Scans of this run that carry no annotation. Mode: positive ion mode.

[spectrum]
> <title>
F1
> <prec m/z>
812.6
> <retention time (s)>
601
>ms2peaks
87.0 / 78
99.1 / 17
115.1 / 16
117.1 / 32
145.1 / 14
157.1 / 24
175.1 / 19
186.1 / 16
203.1 / 35
233.2 / 22
453.3 / 15
460.3 / 17
679.5 / 15
812.9 / 100

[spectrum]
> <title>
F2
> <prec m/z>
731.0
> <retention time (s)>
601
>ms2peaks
87.0 / 39
99.1 / 25
117.1 / 31
157.1 / 68
215.2 / 18
233.2 / 25
380.2 / 18
438.3 / 17
710.5 / 18
711.0 / 17
727.5 / 100
728.0 / 91
728.5 / 71
729.0 / 30

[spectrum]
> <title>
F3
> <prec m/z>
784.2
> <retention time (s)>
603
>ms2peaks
117.1 / 13
380.2 / 12
409.3 / 13
438.3 / 22
447.3 / 14
467.3 / 13
467.8 / 11
496.3 / 23
525.4 / 20
563.4 / 11
737.5 / 14
783.9 / 100
784.2 / 69
784.5 / 32

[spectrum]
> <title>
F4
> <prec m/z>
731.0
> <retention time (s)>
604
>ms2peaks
87.0 / 27
101.1 / 21
115.1 / 23
117.1 / 19
157.1 / 49
175.1 / 20
429.3 / 20
447.3 / 19
518.4 / 20
711.0 / 29
727.5 / 100
728.0 / 71
728.5 / 71
729.0 / 23

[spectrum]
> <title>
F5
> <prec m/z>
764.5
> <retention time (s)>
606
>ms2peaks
117.1 / 15
175.1 / 15
389.3 / 17
438.3 / 17
447.3 / 13
467.3 / 16
505.3 / 14
525.4 / 18
554.4 / 16
679.5 / 15
737.5 / 15
764.2 / 91
764.5 / 100
764.9 / 60

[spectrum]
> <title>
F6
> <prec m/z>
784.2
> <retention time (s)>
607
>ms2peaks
117.1 / 10
409.3 / 12
438.3 / 12
447.3 / 12
467.3 / 13
496.3 / 10
496.8 / 9
505.3 / 10
525.4 / 11
679.5 / 12
737.5 / 11
783.9 / 100
784.2 / 63
784.5 / 28

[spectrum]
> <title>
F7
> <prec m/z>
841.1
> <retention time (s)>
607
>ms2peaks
87.0 / 100
99.1 / 18
117.1 / 34
157.1 / 26
175.1 / 31
200.1 / 37
203.1 / 26
233.2 / 17
417.2 / 18
467.8 / 18
496.3 / 18
783.5 / 42
783.9 / 54
784.2 / 27

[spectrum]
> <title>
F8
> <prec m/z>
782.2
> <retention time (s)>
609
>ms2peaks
117.1 / 60
175.1 / 61
409.3 / 60
438.3 / 94
447.3 / 72
467.3 / 100
496.3 / 72
505.3 / 60
525.4 / 90
554.4 / 57
563.4 / 63
621.4 / 58
679.5 / 61
737.5 / 77

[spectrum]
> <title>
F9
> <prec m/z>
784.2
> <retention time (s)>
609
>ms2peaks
117.1 / 8
175.1 / 9
233.2 / 8
409.3 / 13
438.3 / 16
447.3 / 13
467.3 / 16
496.3 / 13
505.3 / 10
554.4 / 9
679.5 / 9
783.9 / 100
784.2 / 66
784.5 / 35

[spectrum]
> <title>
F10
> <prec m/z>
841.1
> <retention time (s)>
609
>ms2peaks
87.0 / 100
99.1 / 24
117.1 / 65
157.1 / 24
200.1 / 28
203.1 / 45
215.1 / 23
233.2 / 39
409.3 / 26
496.3 / 25
783.5 / 47
783.9 / 48
784.2 / 48
784.9 / 28

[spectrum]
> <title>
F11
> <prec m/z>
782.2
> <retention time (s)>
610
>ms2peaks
117.1 / 100
175.1 / 66
380.3 / 77
409.3 / 62
438.3 / 84
447.3 / 71
467.3 / 93
496.3 / 81
505.3 / 71
525.4 / 65
554.4 / 64
563.4 / 65
583.4 / 65
679.5 / 71

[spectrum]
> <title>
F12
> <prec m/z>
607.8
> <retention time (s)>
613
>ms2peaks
87.0 / 100
117.1 / 68
175.1 / 54
186.1 / 37
261.2 / 34
563.4 / 53
604.4 / 42
604.7 / 66
605.4 / 77

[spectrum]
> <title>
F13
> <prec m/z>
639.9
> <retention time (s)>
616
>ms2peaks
87.0 / 94
157.1 / 59
322.9 / 55
389.3 / 53
409.3 / 50
446.3 / 56
496.3 / 66
525.4 / 58
554.4 / 48
621.4 / 59
636.9 / 74
637.2 / 100
637.4 / 65
637.7 / 48

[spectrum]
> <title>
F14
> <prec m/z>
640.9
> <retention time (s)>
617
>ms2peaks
89.1 / 6
115.1 / 6
117.1 / 15
417.3 / 6
438.3 / 9
447.3 / 6
460.3 / 6
460.8 / 6
496.3 / 7
525.4 / 8
637.4 / 6
639.4 / 7
640.9 / 89
641.2 / 100

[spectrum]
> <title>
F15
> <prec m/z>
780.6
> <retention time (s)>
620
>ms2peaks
117.1 / 62
380.2 / 52
389.3 / 56
409.3 / 65
438.3 / 84
447.3 / 70
467.3 / 100
496.3 / 91
505.3 / 53
525.4 / 64
554.4 / 64
621.4 / 50
679.5 / 53
737.5 / 50

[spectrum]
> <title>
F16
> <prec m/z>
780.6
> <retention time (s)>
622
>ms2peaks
117.1 / 98
175.1 / 74
389.3 / 58
409.3 / 77
438.3 / 71
447.3 / 75
467.3 / 99
496.3 / 100
505.3 / 63
525.4 / 86
554.4 / 68
621.4 / 63
679.5 / 75
737.5 / 63

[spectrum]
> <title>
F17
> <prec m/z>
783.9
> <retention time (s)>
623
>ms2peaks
117.1 / 11
380.2 / 13
389.3 / 12
409.3 / 14
438.3 / 17
447.3 / 14
467.3 / 18
496.3 / 19
505.3 / 13
525.4 / 14
737.5 / 12
783.5 / 88
783.9 / 100
784.2 / 72

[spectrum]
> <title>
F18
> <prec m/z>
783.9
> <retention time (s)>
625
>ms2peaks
117.1 / 13
409.3 / 14
438.3 / 13
447.3 / 12
467.3 / 18
496.3 / 12
505.3 / 11
525.4 / 12
554.4 / 10
621.4 / 11
737.5 / 10
783.5 / 90
783.9 / 100
784.2 / 70

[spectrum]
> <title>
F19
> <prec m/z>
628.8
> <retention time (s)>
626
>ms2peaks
117.1 / 10
159.0 / 7
218.9 / 4
227.0 / 9
313.2 / 9
331.2 / 6
371.2 / 8
389.3 / 8
429.3 / 4
467.3 / 6
625.4 / 4
628.4 / 7
628.8 / 100
629.1 / 94

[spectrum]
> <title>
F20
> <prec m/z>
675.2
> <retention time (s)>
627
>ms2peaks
117.1 / 78
157.1 / 60
175.1 / 44
389.3 / 43
409.3 / 70
438.3 / 52
447.3 / 66
467.3 / 90
496.3 / 55
525.4 / 100
563.4 / 50
612.4 / 50
673.7 / 72
675.5 / 55

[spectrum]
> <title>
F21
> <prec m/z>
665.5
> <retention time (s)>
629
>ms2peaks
117.1 / 47
159.0 / 72
175.1 / 33
227.0 / 56
438.3 / 29
438.8 / 23
467.3 / 35
662.5 / 98
662.7 / 100
663.0 / 82
663.1 / 24
663.2 / 85
663.4 / 91
663.7 / 62

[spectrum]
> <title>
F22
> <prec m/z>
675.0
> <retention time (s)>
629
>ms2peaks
117.1 / 100
175.1 / 41
227.0 / 47
380.2 / 47
389.3 / 50
438.3 / 46
438.8 / 46
447.3 / 65
467.3 / 76
496.3 / 50
496.8 / 65
519.3 / 43
554.4 / 59
612.4 / 52

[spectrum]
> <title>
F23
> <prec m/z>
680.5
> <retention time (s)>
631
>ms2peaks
409.8 / 10
467.3 / 9
496.8 / 10
525.4 / 11
677.4 / 35
677.5 / 75
677.7 / 100
678.0 / 85
678.2 / 50
678.4 / 19
678.5 / 33
679.0 / 12
680.5 / 38
680.7 / 50

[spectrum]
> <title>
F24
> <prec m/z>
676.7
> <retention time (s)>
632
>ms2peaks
175.1 / 94
233.2 / 59
389.3 / 58
409.3 / 56
438.3 / 63
447.3 / 58
467.3 / 68
496.3 / 61
505.3 / 65
525.4 / 100
554.9 / 59
583.4 / 64
612.4 / 72
621.4 / 85

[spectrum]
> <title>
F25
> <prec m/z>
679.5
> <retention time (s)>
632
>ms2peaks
117.1 / 8
435.3 / 9
438.3 / 14
467.3 / 12
496.3 / 10
554.4 / 10
583.4 / 9
612.9 / 9
677.4 / 53
677.5 / 80
677.7 / 100
677.8 / 10
678.0 / 79
679.5 / 21

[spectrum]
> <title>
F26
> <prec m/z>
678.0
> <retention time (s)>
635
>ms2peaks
380.2 / 13
389.3 / 14
409.3 / 13
447.3 / 14
467.3 / 12
496.3 / 13
525.4 / 16
583.4 / 13
606.4 / 12
675.5 / 16
677.7 / 100
677.8 / 12
678.0 / 79
678.2 / 37

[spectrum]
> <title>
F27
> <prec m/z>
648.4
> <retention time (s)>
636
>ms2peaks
117.1 / 13
175.1 / 9
389.3 / 10
409.3 / 10
447.3 / 9
467.8 / 11
496.8 / 9
525.4 / 11
621.4 / 8
646.4 / 12
646.9 / 11
648.1 / 76
648.4 / 100
648.8 / 56

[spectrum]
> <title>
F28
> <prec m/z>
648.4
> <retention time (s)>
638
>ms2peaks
117.1 / 16
175.1 / 8
233.2 / 8
371.2 / 9
389.3 / 9
496.3 / 9
525.3 / 8
583.4 / 11
583.9 / 8
646.4 / 12
646.9 / 12
648.1 / 79
648.4 / 100
648.8 / 71

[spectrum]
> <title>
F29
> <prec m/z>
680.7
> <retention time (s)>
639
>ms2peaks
409.3 / 10
505.3 / 10
525.4 / 13
554.9 / 10
677.4 / 30
677.5 / 70
677.7 / 100
678.0 / 46
678.2 / 39
678.4 / 23
678.5 / 31
680.5 / 41
680.7 / 35
681.0 / 43

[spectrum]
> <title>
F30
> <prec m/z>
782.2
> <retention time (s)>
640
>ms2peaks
117.1 / 90
175.1 / 81
186.1 / 74
380.2 / 64
389.3 / 58
409.3 / 58
438.3 / 79
447.3 / 100
467.3 / 68
496.3 / 57
525.4 / 46
554.4 / 64
679.5 / 63
737.5 / 47

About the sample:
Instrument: impact
Sample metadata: method: LC-MS C18 positive ESI, maXis Impact; run type: blank
Keywords: Chagas, fecal, Trypanosoma cruzi
